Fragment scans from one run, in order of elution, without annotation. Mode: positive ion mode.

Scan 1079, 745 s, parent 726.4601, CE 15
strong (>30%): 591.043 401.748 562.363 645.879 505.057 589.356 721.846 500.714 196.117 89.061 407.755 589.122 673.746 711.846 508.851 589.865 722.449 270.105 653.430 724.424 687.774 456.261 534.653 656.815 679.416 634.745 561.689 636.417 343.710 471.944 490.294 554.331 649.120 602.411 646.729 671.752

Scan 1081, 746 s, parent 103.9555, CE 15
strong (>30%): 53.970 96.861 51.987 67.058 62.079 59.935 80.932 89.079 95.915

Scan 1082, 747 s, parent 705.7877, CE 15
strong (>30%): 515.825 643.225 666.416 692.108 590.080 599.356 518.657 593.346 453.275 636.757 679.421 412.349 631.992 475.804 633.996 450.282 662.711 699.919 453.777 147.100 431.465 432.922 627.058 582.035 621.854 669.773 695.922 527.826 662.397 600.938 75.015 358.228 681.069 199.091 563.335 624.363

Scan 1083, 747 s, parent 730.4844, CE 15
strong (>30%): 713.231 659.924 716.845 730.478 548.835 572.981 553.690 475.235 712.652 700.434 537.321 672.457 549.579 571.348 581.348 567.691 549.330 344.724 500.291 680.078 637.233 715.444 542.670 589.164 683.427 617.596 636.719 651.382 687.404 702.945 725.444 616.426 484.959 488.312 519.657 506.787

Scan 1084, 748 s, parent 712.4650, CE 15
strong (>30%): 693.188 430.246 461.528 671.951 529.999 546.673 694.521 635.419 479.815 458.274 353.187 465.275 564.017 614.883 702.561 596.844 672.118 559.017 581.151 432.770 381.743 461.235 424.998 431.764 481.293 526.332 345.706 688.768 712.465 439.944 612.894 669.176 232.175 268.825 316.999 380.743

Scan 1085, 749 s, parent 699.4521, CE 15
strong (>30%): 377.918 694.677 502.318 683.427 487.506 592.188 674.809 659.770 649.902 563.023 417.247 563.338 616.383 651.732 510.231 422.249 699.442 504.347 560.242 576.024 473.308 533.832 382.894 635.637 570.360 575.869 637.895
medium (5-30%): 315.174 374.727 404.239 631.362 538.367 617.675 665.168 180.104 447.260

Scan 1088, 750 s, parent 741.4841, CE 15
strong (>30%): 363.170 601.171 621.189 732.800 657.083 418.815 661.080 715.454 563.994 739.949 430.765 714.143 628.136 626.129 271.163 507.811 607.271 519.268 636.392 587.837 512.313 700.669 408.260 504.048 672.416 616.381 716.228 353.872 541.243 395.220 464.790 659.737 495.247 689.028 705.769 229.138

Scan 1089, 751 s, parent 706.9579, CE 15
strong (>30%): 654.365 483.038 548.538 504.323 566.613 677.032 524.374 213.112 579.136 654.649 517.112 200.141 615.064 650.651 688.106 631.396 656.064 663.447 673.674 519.320 663.258 591.376 663.921 503.653 552.456 657.934 684.519 701.940 531.667 603.896 323.208 519.127 654.735 531.983 564.438 607.355

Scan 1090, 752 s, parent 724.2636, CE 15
strong (>30%): 529.329 237.161 341.707 502.121 407.494 444.274 615.569 581.356 465.278 643.912 647.911 622.385 509.260 371.755 673.153 651.434 158.092 615.388 612.380 699.948 662.061 442.754 635.053 707.469 69.070 649.914 642.906 573.023 697.935 609.031 689.221 89.059 528.753 656.406 695.783 602.325

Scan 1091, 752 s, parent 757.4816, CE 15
strong (>30%): 757.493
medium (5-30%): 621.096 610.530 733.463 709.644 757.471 691.680 431.264 699.920 711.231 660.737 575.756 709.628 614.606 742.049 518.330 688.467 715.712 603.619 513.319 449.272 300.766 701.449 728.802 678.448 749.122 134.827 345.186 452.302 428.962 616.380 306.712 602.023 417.256 563.344 652.393

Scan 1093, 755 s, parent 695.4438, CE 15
strong (>30%): 80.011 435.075 650.253 152.001 569.673 213.112 559.498 629.298 386.002 410.254 676.421 468.272 650.792 89.058 242.744 693.854 664.409 510.321 572.693 361.009 674.918 343.414 567.357 583.376 133.089 366.984 547.594 572.436 436.372 468.675 301.358 236.165 337.312 369.347 475.289 519.807

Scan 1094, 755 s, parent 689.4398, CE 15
strong (>30%): 507.151 628.683 665.083 670.419 498.697 429.007 478.970 623.883 421.261 563.940 465.943 527.730 89.059 577.675 260.123 389.729 593.880 609.362 442.253
medium (5-30%): 607.353 324.725 424.754 496.558 629.395 640.067 160.110 686.067 564.334 554.464 569.262 609.340 606.782 441.440 589.956 637.630 337.101

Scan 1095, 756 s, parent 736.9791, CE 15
strong (>30%): 681.753 622.988 717.763 714.297 499.309 724.466 627.006 614.104 520.657 725.633 722.652 481.483 461.273 684.749 716.275 532.334 597.370 726.451 548.333 540.832 617.714 580.998 725.918 538.678 578.103 695.211 736.970 533.123 560.835 432.272 606.888 729.443 373.890 609.743 534.665 528.305

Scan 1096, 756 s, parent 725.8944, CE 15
strong (>30%): 603.768 701.640 650.155 654.381 597.613 509.581 643.388 537.646 683.125 522.902 431.777 679.423 710.454 491.779 267.171 373.722 448.502 67.082 510.321 486.306 615.822 694.455 409.994 203.885 584.344 468.785 133.092 655.394 697.924 608.481 714.133 257.135 665.403 480.304 688.924 474.311

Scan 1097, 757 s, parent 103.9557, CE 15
strong (>30%): 71.221

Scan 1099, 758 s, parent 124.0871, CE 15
strong (>30%): 69.903 107.061 124.086 68.063 86.900 61.993 94.920

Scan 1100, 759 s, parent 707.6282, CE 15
strong (>30%): 568.845 599.038 631.890 598.779 411.255 578.636 619.787 664.169 698.260 504.797 596.681 534.776 690.015 673.413 512.308 638.562 310.273 639.402 538.450 309.098 496.270 597.354 539.988 383.133 535.313 547.556 696.112 457.294 460.300 525.966 672.993 148.108 352.348
medium (5-30%): 322.689 352.701 688.613

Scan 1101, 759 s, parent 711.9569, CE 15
strong (>30%): 704.452 592.161 553.993 516.312 700.641 89.061 543.396 710.125 697.684 687.867 439.946 608.860 659.737 389.212 387.229 697.782 83.085 588.028 375.202 484.274 605.380 690.430 329.198 380.232 645.593 588.358 90.975 519.300 547.348 669.804 681.415 680.407 426.751 243.118 374.233 395.900

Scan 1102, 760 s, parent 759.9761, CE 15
strong (>30%): 441.266 628.170 440.939 726.265 524.001 757.493 184.069 359.901 741.823 607.888 647.724 679.684 757.250 587.366 614.387 729.893 747.958 103.072 431.260 474.403 578.860 56.084 759.980 573.859 741.346 78.959 623.408 729.290 473.812 326.960 588.069 634.149 184.077 713.464 254.926 685.282

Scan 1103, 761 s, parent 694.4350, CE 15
strong (>30%): 657.022 663.080 528.817 613.877 684.577 596.615 657.907 519.317 628.406 546.370 89.061 563.841 687.937 631.736 665.605 381.216 466.097 129.091
medium (5-30%): 622.890 460.289 688.944 225.136 570.652 621.385 583.286 687.664 672.155 572.847 547.663 661.429 120.042 458.876 598.880 638.383 630.374 169.079

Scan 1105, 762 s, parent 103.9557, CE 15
strong (>30%): 51.960 94.873 101.963 100.023 73.938 88.115 88.902 70.921

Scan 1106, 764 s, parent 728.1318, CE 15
strong (>30%): 715.731 531.402 635.398 145.092 694.677 598.759 625.211 83.087 489.302 717.154 415.271 220.027 703.994 647.097 673.175 320.901 525.965 366.212 248.825 611.704 670.388 151.084 476.537 555.836 420.926 716.468 89.061 361.898 604.354 715.106 302.166 349.172 549.684 524.649 441.177 546.844

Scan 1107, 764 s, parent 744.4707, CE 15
strong (>30%): 559.216 609.377 608.365 671.770 667.989 418.271 439.760 597.055 737.489 727.463 184.071 587.361 699.424 738.136 503.979 727.696 341.202 722.955 498.781 93.070 628.380 734.216 343.213
medium (5-30%): 146.128 227.127 633.382 409.263 735.707 511.819 678.921 694.777 228.992 158.092 396.181 174.154 726.422

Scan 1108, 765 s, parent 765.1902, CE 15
strong (>30%): 612.047 654.073 213.108 545.554 142.079 504.301 763.240 614.971 383.896 424.505 547.863 431.260 544.018 592.361 429.283 710.189 457.027 341.210 379.750 743.253 534.296 718.443 331.693 345.221 365.721 673.635 589.511 468.290 731.463 758.488 191.123 498.989 133.085 519.833 610.893 174.158

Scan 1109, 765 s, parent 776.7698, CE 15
strong (>30%): 507.562 452.279 360.220 556.836 351.207 666.411 762.829 243.818 386.287 502.324 709.471 621.429 89.058 733.565 243.100 768.799 401.847 548.997 565.324 571.325 544.336 117.091 553.281 112.870 422.280 499.325 697.428 359.202 461.271 694.758 470.297 727.458 223.881 572.035 576.344 611.187

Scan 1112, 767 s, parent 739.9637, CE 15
strong (>30%): 704.770 635.905 633.984 635.394 351.044 625.521 671.252 261.914 629.629 720.242 525.333 560.541 442.346 587.701 451.275 523.328 556.523 729.256 335.213 591.369 716.208 406.027 623.067 340.791 725.449 573.266 450.960 421.934 596.699 659.167 467.495 666.749 158.092 463.526 544.840 562.665

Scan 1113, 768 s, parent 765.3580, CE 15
strong (>30%): 462.017 603.751 89.061 532.992 441.188 611.427 759.477 359.201 455.046 759.976 345.885 167.929 623.538 315.179 254.250 227.126 557.829 745.051 731.849 195.112 324.800 411.740 608.371 517.338 541.355 666.055 466.415 636.105 744.963 584.108 676.656 696.430 626.383 50.987 694.280 744.479

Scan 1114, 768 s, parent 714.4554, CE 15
strong (>30%): 703.960 359.203 690.765 523.553 294.178 387.888 680.921 89.061 396.237 543.824 145.081 263.162 689.904 518.659 548.832 534.340 671.421 340.396 404.244 460.850 213.109 630.401 648.145 443.301 568.680 644.414 171.119 455.319 532.331 613.406 528.309 497.804 668.760 690.714 415.267 714.454

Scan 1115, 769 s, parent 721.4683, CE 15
strong (>30%): 304.184 700.243 529.309 520.380 693.652 412.901 465.287 710.183 461.028 692.953 434.242 428.231 194.129 263.185 473.675 59.049 632.398 711.214 640.070 553.859 686.939 574.121 628.565 598.871 537.337 582.673 584.875 615.976 512.997 572.525 651.387 721.472 165.101 520.069 664.679 522.064

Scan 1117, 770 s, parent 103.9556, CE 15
strong (>30%): 89.973 63.955 89.900 65.004 55.912 53.033 77.043 51.082 89.904 65.944 77.914 82.907 55.055

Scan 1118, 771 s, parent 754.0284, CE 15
strong (>30%): 686.963 519.320 604.785 116.082 738.552 690.425 600.388 470.281 694.109 133.085 641.081 746.682 747.967 591.375 720.424 158.865 586.066 512.555 595.366
medium (5-30%): 519.989 89.061 520.820 709.456 200.144 409.247 739.893 478.281 503.317 633.307 677.418 110.862 621.047 420.068 601.839 711.127 556.321

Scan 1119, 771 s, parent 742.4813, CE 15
strong (>30%): 676.291 89.062 89.059 423.058 643.202 644.085 714.102 346.881 676.036 726.251 538.981 654.917 739.704 701.288 439.269 571.333 703.640 519.058 693.917 90.980 516.516 245.260 416.243 735.739 688.428 497.992 551.638 733.293 702.771 739.475 557.017 605.393 731.435 615.917 629.390 656.090

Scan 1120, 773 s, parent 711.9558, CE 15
strong (>30%): 602.372 471.042 657.409 479.968 571.088 688.771 581.604 608.308 394.885 486.894 702.927 383.742 505.303 567.589 709.906 344.200 591.858 497.804 324.182 350.224 550.337 709.438 226.953 505.315 179.119 576.172 577.861 629.186 583.130 679.429 679.411 371.229 388.742 403.236 526.284 467.283

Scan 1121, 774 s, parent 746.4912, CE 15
strong (>30%): 524.653 518.651 662.780 509.799 101.061 525.846 213.111 738.712 545.529 577.348 744.447 380.732 666.057 718.784 677.439 694.447 408.248 468.272 561.876 218.115 630.348 666.410 624.041 561.357 637.092 397.226 526.768 708.451 174.937 231.116 310.023 490.300 731.458 458.898 259.150
medium (5-30%): 267.784

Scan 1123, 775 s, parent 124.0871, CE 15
strong (>30%): 74.892 110.918 124.085 74.986
medium (5-30%): 115.103 97.101 116.062 97.075 124.089

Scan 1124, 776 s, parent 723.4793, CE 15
strong (>30%): 644.391 721.641 666.061 505.564 402.905 452.783 461.735 232.280 703.073 591.878 562.744 561.358 562.509 263.015 321.183 675.747 693.911 103.074 639.417 659.416 709.441 403.236 550.603 598.507 287.843 329.196 175.978 417.247 186.109 452.468 432.250 613.383 177.059 535.813 688.774 713.421

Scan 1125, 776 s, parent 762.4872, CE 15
strong (>30%): 679.435 514.556 556.685 640.643 617.710 566.124 468.163 627.889 650.389 683.381 728.011 321.696 312.270 663.802 475.264 521.667 739.765 723.939 739.954 89.060 509.310 424.253 601.836 603.021 723.114 203.164 602.015 693.776 498.303 650.712 177.107 544.013 442.005 462.781 741.816 572.353

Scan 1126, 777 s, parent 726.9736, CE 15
strong (>30%): 645.206 529.305 533.331 430.267 507.708 403.235 601.544 407.902 506.954 665.417 568.070 435.903 467.295 515.520 577.360 476.747 619.399 145.126 614.373 644.389 681.430 133.088 602.389 631.049 333.192 517.341 612.135 656.133 566.356 607.382 656.003
medium (5-30%): 603.862 643.025 329.199 661.410 333.779

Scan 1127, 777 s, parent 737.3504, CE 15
strong (>30%): 500.567 643.408 453.209 350.888 514.970 89.059 559.094 581.866 655.892 523.574 306.865 677.412 332.214
medium (5-30%): 603.368 711.446 556.088 725.425 670.759 706.937 329.193 580.044 611.630 629.391 238.158 417.242 591.605 704.441 353.976 365.225 664.754 490.798 672.331 672.908 696.093 330.174 355.227

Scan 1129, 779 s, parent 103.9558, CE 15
strong (>30%): 62.052 98.014 83.072 87.864 77.999 68.907 83.089

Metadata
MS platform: Waters SYNAPT G2-S
